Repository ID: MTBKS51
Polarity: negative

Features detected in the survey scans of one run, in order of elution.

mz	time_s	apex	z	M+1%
259.012	79	1.9e1	-	-
421.023	79	6.1e0	-	-
558.963	79	1.3e1	-	-
183.012	79	1.3e1	-	-
602.992	80	1.4e1	-	-
440.029	81	3.2e1	-	-
134.868	81	1.0e1	-	-
781.240	81	7.1e0	-	-
311.940	82	1.1e1	-	-
261.069	82	1.2e1	-	-
373.041	82	8.1e0	-	-
183.009	84	1.5e1	-	-
116.927	84	1.7e1	-	-
152.895	85	1.4e1	-	-
458.941	85	9.7e0	-	-
325.988	86	1.0e1	-	-
179.045	86	4.3e1	-	-
764.019	86	1.6e1	-	-
289.069	86	1.3e1	-	-
367.987	86	9.8e0	-	-
145.013	86	7.1e0	-	-
210.085	87	5.9e1	-	-
668.065	87	4.6e1	-	-
361.993	87	2.8e1	-	-
153.064	87	9.1e0	-	-
160.005	87	4.5e1	-	-
338.065	87	4.1e1	-	-
346.029	87	2.8e1	-	-
459.933	87	1.0e1	-	-
166.099	87	9.6e0	-	-
721.981	87	9.2e0	-	-
160.002	88	3.5e1	-	-
196.892	88	5.1e0	-	-
179.041	88	5.9e1	-	-
669.074	88	3.7e1	-	-
330.027	88	3.4e1	-	-
354.060	88	2.6e1	-	-
704.029	88	2.2e1	-	-
635.129	88	1.5e1	-	-
259.019	88	1.2e1	-	-
135.053	88	1.2e1	-	-
127.049	88	9.1e0	-	-
572.974	88	9.1e0	-	-
705.018	89	3.3e1	-	-
764.019	89	1.6e1	-	-
638.123	89	1.6e1	-	-
690.066	89	1.4e1	-	-
325.988	89	1.0e1	-	-
637.109	89	3.5e1	-	-
315.002	89	2.7e1	-	-
145.060	89	1.1e1	-	-
555.998	89	6.1e0	-	-
137.008	90	5.1e1	-	-
783.074	90	3.6e1	-	-
242.079	90	1.0e1	-	-
338.061	90	3.6e1	-	-
797.016	90	2.5e1	-	-
183.011	90	1.6e1	-	-
554.927	91	1.1e1	-	-
969.185	91	2.4e1	-	-
592.957	91	1.6e1	-	-
1233.038	91	1.6e1	-	-
894.009	92	3.3e1	-	-
1103.115	92	1.5e1	-	-
798.033	92	2.4e1	-	-
1183.164	92	1.4e1	-	-
505.042	92	5.1e0	-	-
437.358	93	1.9e1	-	-
183.017	93	1.7e1	-	-
1183.138	93	1.5e1	-	-
509.972	93	1.3e1	-	-
532.958	93	1.7e1	-	-
421.011	94	4.1e1	-	-
618.921	94	2.8e1	-	-
611.132	94	2.3e1	-	-
536.953	94	3.5e1	-	-
566.041	94	1.4e1	-	-
565.910	94	9.1e0	-	-
1047.941	94	8.1e0	-	-
311.943	95	2.9e1	-	-
1046.984	95	1.8e1	-	-
1387.040	95	1.7e1	-	-
425.871	95	1.1e1	-	-
684.877	95	3.2e1	-	-
1048.171	95	2.6e1	1	62
573.949	95	2.4e1	-	-
530.951	95	2.0e1	-	-
847.053	95	1.4e1	-	-
345.910	96	3.9e1	-	-
1386.057	96	3.8e1	-	-
478.006	96	3.0e1	-	-
438.804	96	2.0e1	-	-
680.960	96	1.9e1	-	-
439.831	96	1.3e1	-	-
965.946	96	1.2e1	-	-
1028.954	96	1.1e1	-	-
966.972	96	7.1e0	-	-
898.054	96	3.3e1	-	-
557.964	96	2.5e1	-	-
793.133	96	2.0e1	-	-
763.953	96	1.6e1	-	-
967.988	96	1.3e1	-	-
652.022	96	1.0e1	-	-
971.008	96	5.1e0	-	-
248.846	97	5.7e1	-	-
846.048	97	3.3e1	-	-
1025.942	97	3.3e1	-	-
516.989	97	2.3e1	-	-
1463.043	97	1.5e1	-	-
991.007	97	1.0e1	-	-
260.010	97	6.6e0	-	-
1348.079	97	5.5e1	-	-
259.015	97	4.9e1	-	-
506.959	97	3.8e1	-	-
517.997	97	3.4e1	-	-
437.354	97	2.0e1	-	-
1400.979	97	1.7e1	-	-
1372.036	97	1.3e1	-	-
935.962	97	6.1e0	-	-
178.017	98	5.9e1	-	-
290.982	98	5.7e1	-	-
603.024	98	4.8e1	-	-
1350.084	98	3.2e1	-	-
929.982	98	2.9e1	-	-
624.863	98	1.7e1	-	-
1803.107	98	1.4e1	-	-
620.984	98	1.4e1	-	-
489.957	98	1.2e1	-	-
936.971	98	1.2e1	-	-
899.039	98	3.8e1	-	-
345.903	98	3.4e1	-	-
423.012	98	1.9e1	-	-
1336.051	98	9.1e0	-	-
152.893	99	3.3e1	-	-
195.031	99	1.7e1	-	-
976.182	99	1.3e1	-	-
617.996	99	3.4e1	-	-
898.057	99	3.0e1	-	-
530.964	99	2.1e1	-	-
524.937	99	9.1e0	-	-
422.016	100	3.1e1	-	-
437.539	100	3.1e1	-	-
408.993	100	2.5e1	-	-
438.373	100	2.4e1	-	-
441.046	100	2.6e1	-	-
226.873	100	2.3e1	-	-
375.045	100	1.4e1	-	-
436.351	100	1.2e1	-	-
266.891	101	2.5e1	-	-
437.250	101	1.3e1	-	-
561.920	101	1.2e1	-	-
688.903	101	2.3e1	-	-
600.973	101	7.1e0	-	-
576.000	102	2.0e1	-	-
284.931	102	1.7e1	-	-
424.025	103	8.1e0	-	-
196.952	104	2.1e1	-	-
606.951	104	1.0e1	-	-
161.008	104	7.6e0	-	-
162.890	105	7.1e0	-	-
579.005	105	7.1e0	-	-
152.963	105	6.1e0	-	-
356.879	105	5.1e0	-	-
500.102	105	1.6e1	-	-
183.967	106	1.2e1	-	-
565.040	106	2.7e1	-	-
1075.321	107	3.0e1	-	-
103.916	107	1.2e1	-	-
306.072	107	3.1e1	-	-
631.174	108	3.1e1	-	-
613.137	108	1.6e1	-	-
1045.310	108	3.0e1	-	-
663.100	108	5.1e0	-	-
649.099	109	1.0e1	-	-
434.128	109	9.1e0	-	-
312.104	110	5.9e1	1	24
534.960	110	2.0e1	-	-
152.898	110	1.7e1	-	-
629.189	111	2.7e1	-	-
120.996	111	2.5e1	-	-
183.012	111	2.3e1	-	-
132.863	111	7.1e0	-	-
468.088	112	4.4e1	-	-
357.967	112	2.9e1	-	-
630.185	112	7.1e0	-	-
764.220	112	5.8e1	-	-
309.115	112	4.1e1	-	-
308.014	113	1.8e1	-	-
331.957	113	1.7e1	-	-
180.064	113	5.2e1	-	-
598.084	113	3.9e1	-	-
762.020	113	3.8e1	-	-
600.075	113	9.1e0	-	-
676.014	113	5.1e0	-	-
709.099	114	4.1e1	-	-
593.142	114	1.6e1	-	-
650.088	114	1.5e1	-	-
119.049	114	1.0e1	-	-
631.172	114	5.2e1	-	-
1339.399	114	2.9e1	-	-
635.093	114	2.8e1	-	-
682.114	114	6.1e0	-	-
116.925	115	1.9e1	-	-
606.061	115	9.1e0	-	-
101.022	115	5.1e0	-	-
117.930	115	5.1e0	-	-
326.102	116	4.1e1	-	-
404.064	116	3.7e1	-	-
935.272	116	2.3e1	-	-
111.014	116	7.1e0	-	-
587.942	116	6.1e0	-	-
134.981	116	4.1e0	-	-
103.925	117	8.1e0	-	-
206.977	117	6.1e0	-	-
911.232	117	5.7e1	-	-
128.034	117	6.1e0	-	-
156.897	117	4.1e0	-	-
629.169	118	2.0e1	-	-
103.917	118	7.1e0	-	-
323.028	118	7.1e0	-	-
634.065	119	4.1e1	-	-
130.087	119	2.9e1	-	-
1132.256	119	8.1e0	-	-
1216.216	119	4.3e0	-	-
1547.474	120	5.7e1	1	62
1059.315	120	5.1e1	-	-
1062.200	120	2.9e1	-	-
345.900	120	1.5e1	-	-
620.019	120	1.5e1	-	-
502.960	120	3.9e1	-	-
957.048	121	1.5e1	-	-
424.016	121	1.0e1	-	-
667.043	121	7.1e0	-	-
1007.288	122	5.6e1	-	-
1007.782	122	5.1e0	-	-
854.225	122	4.1e0	-	-
1007.257	122	3.1e1	-	-
133.048	123	2.7e1	-	-
661.179	123	2.1e1	-	-
773.219	123	1.2e1	-	-
359.990	123	8.1e0	-	-
835.221	123	9.1e0	-	-
582.158	123	5.8e0	-	-
130.084	124	3.8e1	-	-
927.266	124	1.5e1	-	-
1693.545	124	1.3e1	-	-
926.758	124	3.3e1	1	20
206.967	124	7.1e0	-	-
1853.554	125	2.5e1	-	-
1314.387	125	9.1e0	-	-
178.975	125	5.1e0	-	-
1080.810	125	1.7e1	-	-
1281.874	125	1.1e1	-	-
1314.869	125	8.1e0	-	-
1620.467	125	7.1e0	-	-
1250.326	125	5.1e0	-	-
1183.302	125	4.1e0	-	-
1151.822	126	2.8e1	-	-
565.051	126	1.9e1	-	-
665.065	126	1.6e1	-	-
152.898	126	1.1e1	-	-
1377.340	126	6.1e0	-	-
186.876	126	5.2e0	-	-
1323.410	127	3.7e1	-	-
1304.887	127	1.6e1	-	-
998.786	127	1.1e1	-	-
172.054	127	9.1e0	-	-
1773.535	127	9.1e0	-	-
1773.034	127	8.9e0	-	-
146.934	127	9.1e0	-	-
1160.852	127	8.1e0	-	-
1233.363	128	5.5e1	-	-
1539.467	128	3.7e1	-	-
1538.438	128	3.4e1	-	-
306.073	128	1.7e1	-	-
1313.903	128	1.1e1	-	-
1997.500	128	8.1e0	-	-
1484.858	128	5.1e0	-	-
1692.495	128	2.3e1	-	-
116.927	128	2.1e1	-	-
1457.927	128	2.1e1	-	-
103.921	128	7.1e0	-	-
1159.301	128	6.4e0	-	-
1691.488	129	3.2e1	1	81
1539.964	129	2.4e1	-	-
1412.340	129	1.2e1	-	-
1540.495	129	9.1e0	-	-
1079.325	129	3.1e1	-	-
777.215	129	2.5e1	-	-
1619.446	129	9.1e0	-	-
1844.579	129	6.1e0	2	200
685.180	130	3.4e1	-	-
777.235	130	2.1e1	-	-
341.094	130	5.0e1	-	-
309.111	130	7.1e0	-	-
1998.082	130	4.1e0	-	-
329.084	131	2.3e1	-	-
208.058	131	1.0e1	-	-
665.052	131	1.3e1	-	-
134.988	131	7.1e0	-	-
440.023	131	6.2e0	-	-
102.945	132	1.2e1	-	-
1233.356	132	1.1e1	-	-
161.043	133	4.4e1	-	-
147.062	133	1.8e1	-	-
1545.972	133	4.1e0	-	-
476.021	133	4.1e0	-	-
553.046	134	5.2e1	-	-
565.055	134	1.3e1	-	-
1049.261	134	1.3e1	-	-
1764.023	134	8.1e0	-	-
162.892	134	5.1e0	-	-
509.046	136	3.2e1	-	-
118.996	136	6.1e0	-	-
183.014	136	2.0e1	-	-
437.053	136	1.2e1	-	-
363.034	137	8.1e0	-	-
436.037	137	4.7e1	-	-
173.870	138	6.1e0	-	-
1564.504	138	4.1e0	-	-
1257.428	139	8.1e0	-	-
1691.562	139	4.1e0	-	-
116.927	139	2.0e1	-	-
933.773	139	7.1e0	-	-
159.896	139	4.1e0	-	-
1086.313	140	2.7e1	-	-
113.022	140	2.6e1	-	-
1392.411	140	2.3e1	2	122
1698.529	140	1.1e1	-	-
1547.501	140	8.1e0	-	-
1546.953	140	5.1e0	-	-
1239.363	140	2.3e1	2	146
1240.351	140	1.9e1	-	-
1546.458	140	1.3e1	-	-
134.864	140	6.1e0	-	-
161.045	141	3.5e1	-	-
152.900	141	1.2e1	-	-
134.985	141	7.1e0	-	-
1158.331	141	7.1e0	-	-
1851.999	141	5.1e0	-	-
696.035	141	5.1e0	-	-
1699.982	141	5.1e0	-	-
468.044	141	1.2e1	-	-
172.060	141	1.1e1	-	-
198.115	141	5.1e0	-	-
306.073	142	1.8e1	-	-
156.900	142	4.1e0	-	-
348.080	143	2.3e1	-	-
403.044	143	1.6e1	-	-
167.031	143	9.9e0	-	-
301.096	143	7.1e0	-	-
102.948	143	1.7e1	-	-
183.010	144	1.8e1	-	-
323.976	144	2.2e1	-	-
450.055	144	1.2e1	-	-
579.007	144	4.7e0	-	-
180.066	145	3.2e1	-	-
119.048	145	3.1e1	-	-
115.922	145	4.1e0	-	-
367.062	146	4.1e1	-	-
612.130	147	1.2e1	-	-
161.044	148	3.3e1	-	-
304.067	148	2.1e1	-	-
172.060	148	1.6e1	-	-
101.023	148	1.4e1	-	-
655.090	148	1.0e1	-	-
103.915	148	8.1e0	-	-
464.070	149	1.6e1	-	-
183.015	150	2.0e1	-	-
113.020	150	1.4e1	-	-
111.005	150	8.1e0	-	-
101.940	151	5.1e0	-	-
650.053	152	8.1e0	-	-
436.032	152	4.1e1	-	-
386.999	152	2.0e1	-	-
374.053	153	4.3e1	-	-
565.031	153	9.9e0	-	-
147.043	154	5.4e1	-	-
1399.943	154	1.1e1	-	-
604.059	154	4.1e0	-	-
466.051	154	1.1e1	-	-
152.894	154	9.1e0	-	-
137.007	155	5.6e1	-	-
461.033	155	3.9e1	1	49
122.024	155	3.5e1	-	-
132.043	155	3.1e1	-	-
271.007	155	1.3e1	-	-
132.866	155	4.1e0	-	-
507.037	156	3.0e1	-	-
434.010	157	2.5e1	-	-
152.899	157	9.0e0	-	-
1575.522	157	6.1e0	-	-
183.011	158	1.9e1	-	-
114.055	159	3.2e1	-	-
161.041	160	1.4e1	-	-
146.937	160	6.2e0	-	-
101.023	161	1.9e1	-	-
567.077	161	1.6e1	-	-
431.108	161	1.6e1	-	-
115.924	161	7.1e0	-	-
